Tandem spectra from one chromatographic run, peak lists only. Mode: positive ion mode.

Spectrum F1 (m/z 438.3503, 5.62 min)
| mz | INTENSITY |
| :--- | :--- |
| 114.0629 | 2 |
| 132.0757 | 58 |
| 133.0777 | 4 |
| 395.1590 | 2 |
| 438.3494 | 100 |

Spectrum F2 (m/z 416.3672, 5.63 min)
| mz | INTENSITY |
| :--- | :--- |
| 70.0311 | 3 |
| 88.0439 | 5 |
| 114.0634 | 10 |
| 132.0759 | 82 |
| 133.0794 | 6 |
| 150.0874 | 6 |
| 283.2499 | 6 |
| 311.2835 | 100 |
| 312.2872 | 24 |
| 416.3665 | 20 |

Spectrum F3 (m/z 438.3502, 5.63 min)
| mz | INTENSITY |
| :--- | :--- |
| 114.0648 | 3 |
| 132.0759 | 67 |
| 133.0789 | 4 |
| 395.1556 | 3 |
| 438.3494 | 100 |

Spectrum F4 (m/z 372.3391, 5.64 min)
| mz | INTENSITY |
| :--- | :--- |
| 88.0439 | 23 |
| 106.0565 | 17 |
| 131.0632 | 4 |
| 311.2826 | 100 |
| 312.2922 | 14 |
| 372.3343 | 6 |

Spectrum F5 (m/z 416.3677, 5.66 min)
| mz | INTENSITY |
| :--- | :--- |
| 88.0442 | 6 |
| 114.0630 | 11 |
| 132.0759 | 81 |
| 133.0782 | 6 |
| 150.0887 | 8 |
| 297.2667 | 4 |
| 311.2837 | 100 |
| 312.2873 | 32 |
| 416.3648 | 23 |

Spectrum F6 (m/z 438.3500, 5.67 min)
| mz | INTENSITY |
| :--- | :--- |
| 114.0620 | 3 |
| 132.0759 | 43 |
| 133.0783 | 7 |
| 140.0419 | 2 |
| 309.2734 | 3 |
| 395.1630 | 3 |
| 438.3487 | 100 |

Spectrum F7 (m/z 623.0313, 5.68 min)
| mz | INTENSITY |
| :--- | :--- |
| 287.9342 | 5 |
| 289.9308 | 6 |
| 331.9418 | 10 |
| 351.9514 | 9 |
| 353.9467 | 5 |
| 393.9632 | 20 |
| 413.9704 | 13 |
| 415.9653 | 14 |
| 455.9819 | 18 |
| 457.9776 | 5 |
| 475.9901 | 23 |
| 477.9854 | 37 |
| 540.0039 | 100 |
| 541.0067 | 10 |
| 558.0146 | 33 |
| 619.4373 | 5 |
| 620.4440 | 7 |
| 623.0318 | 89 |

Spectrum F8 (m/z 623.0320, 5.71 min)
| mz | INTENSITY |
| :--- | :--- |
| 125.9644 | 4 |
| 289.9304 | 7 |
| 290.9153 | 4 |
| 331.9435 | 13 |
| 351.9508 | 7 |
| 353.9466 | 5 |
| 393.9642 | 22 |
| 413.9699 | 14 |
| 415.9658 | 13 |
| 455.9833 | 18 |
| 457.9783 | 5 |
| 475.9899 | 21 |
| 477.9857 | 36 |
| 540.0038 | 100 |
| 541.0066 | 10 |
| 558.0145 | 32 |
| 619.4408 | 4 |
| 620.4425 | 7 |
| 623.0316 | 97 |

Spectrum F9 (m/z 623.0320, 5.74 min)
| mz | INTENSITY |
| :--- | :--- |
| 269.9227 | 4 |
| 289.9306 | 6 |
| 291.9249 | 4 |
| 331.9441 | 11 |
| 351.9523 | 8 |
| 353.9457 | 5 |
| 393.9629 | 22 |
| 395.9619 | 4 |
| 413.9698 | 13 |
| 415.9665 | 13 |
| 455.9835 | 18 |
| 457.9785 | 5 |
| 475.9893 | 18 |
| 477.9849 | 43 |
| 478.9802 | 4 |
| 540.0040 | 100 |
| 541.0075 | 11 |
| 558.0152 | 34 |
| 619.4402 | 4 |
| 620.4417 | 6 |
| 623.0317 | 89 |

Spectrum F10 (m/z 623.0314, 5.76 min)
| mz | INTENSITY |
| :--- | :--- |
| 289.9296 | 7 |
| 331.9445 | 12 |
| 351.9506 | 8 |
| 353.9457 | 5 |
| 393.9634 | 21 |
| 413.9698 | 15 |
| 415.9667 | 14 |
| 455.9831 | 19 |
| 457.9778 | 7 |
| 475.9890 | 20 |
| 477.9855 | 38 |
| 540.0031 | 100 |
| 541.0054 | 9 |
| 558.0140 | 35 |
| 623.0314 | 99 |

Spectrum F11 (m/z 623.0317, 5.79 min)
| mz | INTENSITY |
| :--- | :--- |
| 125.9651 | 4 |
| 269.9219 | 5 |
| 287.9352 | 4 |
| 289.9318 | 7 |
| 290.9142 | 4 |
| 311.9349 | 4 |
| 331.9425 | 12 |
| 333.9379 | 4 |
| 351.9506 | 10 |
| 353.9468 | 6 |
| 373.9553 | 4 |
| 393.9629 | 21 |
| 413.9709 | 14 |
| 415.9663 | 12 |
| 455.9824 | 19 |
| 457.9784 | 5 |
| 475.9898 | 21 |
| 477.9846 | 41 |
| 540.0032 | 100 |
| 541.0057 | 9 |
| 558.0142 | 31 |
| 623.0317 | 86 |

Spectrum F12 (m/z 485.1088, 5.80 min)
| mz | INTENSITY |
| :--- | :--- |
| 485.1075 | 100 |

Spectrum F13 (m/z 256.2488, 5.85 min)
| mz | INTENSITY |
| :--- | :--- |
| 69.0325 | 1 |
| 74.0254 | 1 |
| 83.0518 | 2 |
| 88.0429 | 11 |
| 95.0562 | 2 |
| 97.0348 | 2 |
| 98.9461 | 2 |
| 102.0610 | 11 |
| 116.0793 | 3 |
| 130.0985 | 2 |
| 130.9753 | 1 |
| 144.1143 | 1 |
| 156.1153 | 1 |
| 158.1290 | 2 |
| 183.0325 | 2 |
| 186.1648 | 5 |
| 214.1960 | 2 |
| 256.2485 | 100 |

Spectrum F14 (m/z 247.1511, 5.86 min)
| mz | INTENSITY |
| :--- | :--- |
| 103.0241 | 5 |
| 107.0309 | 8 |
| 120.0532 | 19 |
| 121.0564 | 7 |
| 124.0606 | 100 |
| 148.0638 | 19 |
| 154.0497 | 22 |
| 165.0906 | 9 |
| 172.0900 | 9 |

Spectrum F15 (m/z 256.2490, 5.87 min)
| mz | INTENSITY |
| :--- | :--- |
| 74.0245 | 2 |
| 83.0520 | 2 |
| 85.0312 | 2 |
| 88.0443 | 12 |
| 97.0684 | 2 |
| 102.0612 | 13 |
| 107.0554 | 3 |
| 116.0777 | 4 |
| 125.0666 | 2 |
| 130.0947 | 3 |
| 158.1298 | 2 |
| 167.0033 | 2 |
| 172.1447 | 2 |
| 186.1650 | 1 |
| 211.0340 | 2 |
| 256.2487 | 100 |

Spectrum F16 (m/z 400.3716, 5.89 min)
| mz | INTENSITY |
| :--- | :--- |
| 114.0643 | 8 |
| 283.2478 | 16 |
| 311.2832 | 100 |
| 312.2870 | 25 |
| 400.3695 | 7 |

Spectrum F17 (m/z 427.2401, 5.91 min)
| mz | INTENSITY |
| :--- | :--- |
| 146.0924 | 8 |
| 301.1313 | 3 |
| 311.2831 | 100 |
| 312.2872 | 16 |
| 427.2369 | 11 |

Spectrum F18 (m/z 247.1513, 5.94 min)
| mz | INTENSITY |
| :--- | :--- |
| 70.0306 | 6 |
| 98.0299 | 9 |
| 107.0295 | 5 |
| 120.0527 | 12 |
| 124.0595 | 100 |
| 125.0604 | 7 |
| 148.0650 | 17 |
| 154.0514 | 13 |
| 165.0919 | 5 |

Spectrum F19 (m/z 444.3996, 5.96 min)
| mz | INTENSITY |
| :--- | :--- |
| 311.2835 | 100 |
| 312.2872 | 24 |
| 325.2996 | 11 |
| 326.3046 | 3 |
| 444.3981 | 8 |

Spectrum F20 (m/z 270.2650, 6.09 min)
| mz | INTENSITY |
| :--- | :--- |
| 88.0458 | 12 |
| 102.0617 | 8 |
| 254.2343 | 5 |
| 270.2651 | 100 |

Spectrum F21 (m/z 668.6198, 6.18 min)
| mz | INTENSITY |
| :--- | :--- |
| 283.2506 | 92 |
| 284.2533 | 19 |
| 285.2571 | 5 |
| 309.2713 | 5 |
| 311.2843 | 100 |
| 312.2861 | 22 |
| 495.4281 | 4 |
| 668.6174 | 32 |

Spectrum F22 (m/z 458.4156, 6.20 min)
| mz | INTENSITY |
| :--- | :--- |
| 339.3148 | 100 |
| 340.3194 | 33 |
| 458.4170 | 10 |

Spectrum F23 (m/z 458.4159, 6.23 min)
| mz | INTENSITY |
| :--- | :--- |
| 339.3159 | 100 |
| 340.3200 | 30 |
| 341.3217 | 7 |
| 458.4170 | 12 |

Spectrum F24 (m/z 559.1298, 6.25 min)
| mz | INTENSITY |
| :--- | :--- |
| 194.9798 | 6 |
| 559.1289 | 100 |

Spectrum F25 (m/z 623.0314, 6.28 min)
| mz | INTENSITY |
| :--- | :--- |
| 125.9650 | 4 |
| 247.9173 | 4 |
| 269.9249 | 5 |
| 289.9308 | 7 |
| 290.9152 | 4 |
| 291.9239 | 4 |
| 331.9443 | 12 |
| 351.9499 | 11 |
| 353.9449 | 4 |
| 393.9642 | 24 |
| 413.9711 | 13 |
| 415.9650 | 13 |
| 455.9826 | 18 |
| 457.9808 | 5 |
| 475.9879 | 23 |
| 477.9846 | 32 |
| 540.0040 | 100 |
| 541.0070 | 8 |
| 558.0157 | 30 |
| 623.0315 | 91 |

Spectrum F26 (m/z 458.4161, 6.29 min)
| mz | INTENSITY |
| :--- | :--- |
| 339.3149 | 100 |
| 340.3200 | 37 |
| 458.4189 | 15 |

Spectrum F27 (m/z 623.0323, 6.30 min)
| mz | INTENSITY |
| :--- | :--- |
| 269.9239 | 5 |
| 287.9338 | 5 |
| 289.9312 | 8 |
| 290.9149 | 4 |
| 329.9496 | 4 |
| 331.9427 | 10 |
| 333.9405 | 4 |
| 351.9520 | 10 |
| 352.9355 | 4 |
| 353.9476 | 4 |
| 373.9560 | 5 |
| 393.9633 | 19 |
| 395.9606 | 5 |
| 413.9711 | 15 |
| 415.9666 | 14 |
| 455.9825 | 22 |
| 457.9778 | 8 |
| 475.9908 | 20 |
| 477.9853 | 40 |
| 540.0046 | 100 |
| 541.0063 | 9 |
| 558.0143 | 31 |
| 623.0314 | 88 |

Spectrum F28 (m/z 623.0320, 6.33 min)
| mz | INTENSITY |
| :--- | :--- |
| 167.9800 | 4 |
| 269.9230 | 5 |
| 274.9177 | 4 |
| 287.9347 | 5 |
| 289.9290 | 7 |
| 290.9164 | 5 |
| 291.9263 | 5 |
| 331.9444 | 16 |
| 333.9404 | 4 |
| 349.9536 | 4 |
| 351.9500 | 9 |
| 353.9482 | 5 |
| 373.9557 | 5 |
| 391.9660 | 4 |
| 393.9650 | 28 |
| 395.9612 | 5 |
| 413.9709 | 15 |
| 415.9657 | 13 |
| 455.9828 | 21 |
| 457.9788 | 7 |
| 475.9899 | 24 |
| 477.9858 | 39 |
| 540.0040 | 100 |
| 541.0060 | 10 |
| 558.0148 | 34 |
| 623.0317 | 93 |

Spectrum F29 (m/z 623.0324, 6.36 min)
| mz | INTENSITY |
| :--- | :--- |
| 269.9246 | 4 |
| 287.9332 | 4 |
| 289.9305 | 7 |
| 290.9149 | 4 |
| 291.9270 | 4 |
| 329.9487 | 4 |
| 331.9442 | 13 |
| 351.9495 | 7 |
| 352.9363 | 4 |
| 353.9463 | 4 |
| 373.9586 | 4 |
| 393.9638 | 24 |
| 413.9707 | 15 |
| 415.9669 | 13 |
| 455.9819 | 18 |
| 457.9791 | 6 |
| 475.9897 | 21 |
| 477.9855 | 39 |
| 540.0038 | 100 |
| 541.0073 | 9 |
| 558.0148 | 33 |
| 623.0318 | 81 |

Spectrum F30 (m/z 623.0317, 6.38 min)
| mz | INTENSITY |
| :--- | :--- |
| 287.9349 | 4 |
| 289.9304 | 9 |
| 291.9263 | 4 |
| 309.9399 | 4 |
| 331.9439 | 11 |
| 351.9513 | 10 |
| 353.9473 | 5 |
| 373.9559 | 4 |
| 393.9631 | 23 |
| 395.9609 | 4 |
| 413.9717 | 12 |
| 415.9675 | 12 |
| 455.9829 | 20 |
| 457.9825 | 6 |
| 475.9888 | 24 |
| 477.9863 | 38 |
| 478.9857 | 5 |
| 540.0037 | 100 |
| 541.0050 | 11 |
| 558.0159 | 34 |
| 623.0315 | 88 |

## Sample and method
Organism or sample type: Staphylococcus sp.
Acquired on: impact HD
This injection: extract: SPE HLB, 100% MeOH elution; material: culture extract of skin isolate; medium: TSB; setting: human skin isolate
Data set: Human Skin Microbiome Isolates
Repository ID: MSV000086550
